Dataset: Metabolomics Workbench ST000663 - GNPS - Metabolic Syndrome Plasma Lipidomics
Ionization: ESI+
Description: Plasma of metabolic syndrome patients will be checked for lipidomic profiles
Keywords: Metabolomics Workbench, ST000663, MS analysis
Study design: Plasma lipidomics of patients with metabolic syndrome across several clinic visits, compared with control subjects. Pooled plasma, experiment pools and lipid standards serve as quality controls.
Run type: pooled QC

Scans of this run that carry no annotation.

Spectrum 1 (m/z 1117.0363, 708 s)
BEGIN PEAKS
535.5030/561
559.5021/1807
561.5188/740
563.5380/4214
575.5027/378
587.5366/1046
603.5360/779
815.7414/862
817.7647/87
819.7770/450
843.7752/2101
1100.0184/1372
1117.0396/10000
END PEAKS

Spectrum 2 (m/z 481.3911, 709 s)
BEGIN PEAKS
88.1124/10000
89.1164/8066
90.1198/1202
102.1291/1385
198.9598/446
256.9708/2537
257.0048/2029
275.0146/5249
281.0500/1061
290.9643/1080
300.9930/1830
316.8980/2253
338.9722/2330
361.0482/5010
361.1340/1202
379.0205/616
420.9660/4543
421.1045/1299
421.1450/1299
464.3749/4092
481.3964/2314
END PEAKS

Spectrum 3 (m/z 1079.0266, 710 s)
BEGIN PEAKS
521.4873/1310
535.5051/3337
537.4958/292
549.5217/5605
551.5013/562
563.5354/698
563.5581/199
565.5203/836
579.5229/206
777.7340/551
791.7639/187
805.7594/3782
1061.9999/1760
1062.0571/125
1079.0304/10000
END PEAKS

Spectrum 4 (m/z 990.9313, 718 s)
BEGIN PEAKS
549.4902/215
577.5169/1561
591.5303/146
605.5474/845
633.6055/86
663.6272/89
689.6376/834
691.6559/2468
717.6713/2223
719.6895/215
973.8908/89
973.9413/71
990.9352/10000
END PEAKS

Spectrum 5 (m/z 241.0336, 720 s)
BEGIN PEAKS
98.9759/2668
102.9681/477
121.9686/623
139.9719/724
140.0088/779
158.0090/355
158.9995/475
180.9780/10000
181.0353/380
196.9651/6997
198.9855/1062
198.9979/398
213.9942/3027
223.9772/9155
241.0332/438
END PEAKS

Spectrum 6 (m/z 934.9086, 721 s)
BEGIN PEAKS
527.2953/376
577.5188/341
581.2416/298
591.5344/991
605.5510/1342
607.5974/493
619.5575/244
619.6002/552
621.6166/1305
633.6163/3496
635.6300/10000
647.6329/1998
649.6397/463
661.6499/1711
693.3637/230
731.4135/256
749.4305/478
857.7047/256
917.7709/220
917.8892/1355
934.9128/7769
END PEAKS

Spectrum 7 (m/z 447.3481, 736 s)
BEGIN PEAKS
102.1291/649
149.0225/10000
167.0354/1661
207.0328/462
282.9864/7568
333.2953/2346
343.0012/3571
360.9878/1831
365.1399/1842
386.9582/1895
387.2106/2529
447.3485/2718
END PEAKS

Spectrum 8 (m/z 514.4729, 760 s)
BEGIN PEAKS
88.1129/10000
102.1283/576
402.0963/703
514.4801/7559
END PEAKS

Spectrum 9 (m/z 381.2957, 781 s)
BEGIN PEAKS
88.1137/474
102.1291/1069
103.1311/488
172.9422/158
200.9645/239
216.9863/248
260.9572/1923
260.9772/272
262.9828/156
278.9666/281
278.9846/281
279.0910/241
280.0935/945
292.2103/164
294.9809/165
320.9492/452
320.9813/302
321.0116/345
321.0717/129
321.2135/258
364.3017/138
381.2975/10000
END PEAKS

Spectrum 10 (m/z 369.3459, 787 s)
BEGIN PEAKS
95.0861/260
109.1012/253
119.0870/264
133.0996/242
135.1167/403
147.1162/587
149.1317/207
161.1317/840
164.9543/1503
175.1465/310
182.9656/316
192.9588/370
215.1759/225
221.0089/288
257.2261/168
266.9791/5640
309.0627/170
311.1212/370
327.0717/306
351.2544/212
352.1915/182
369.3513/10000
END PEAKS

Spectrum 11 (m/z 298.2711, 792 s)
BEGIN PEAKS
87.0461/1841
88.1127/10000
98.9766/2748
102.1302/1196
117.0729/1707
136.9194/3000
140.0732/1867
147.1190/1436
151.0304/1455
159.0359/2986
175.0935/2088
196.9165/6641
245.2351/1235
256.9673/5059
263.1653/2880
263.2416/3200
281.1365/1985
281.1693/6285
281.1980/3969
281.2127/1323
281.2491/5954
298.2694/2725
END PEAKS

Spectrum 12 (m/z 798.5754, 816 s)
BEGIN PEAKS
113.1315/202
149.0230/2017
167.0324/593
261.1490/331
279.1569/953
391.2832/10000
408.3063/249
END PEAKS
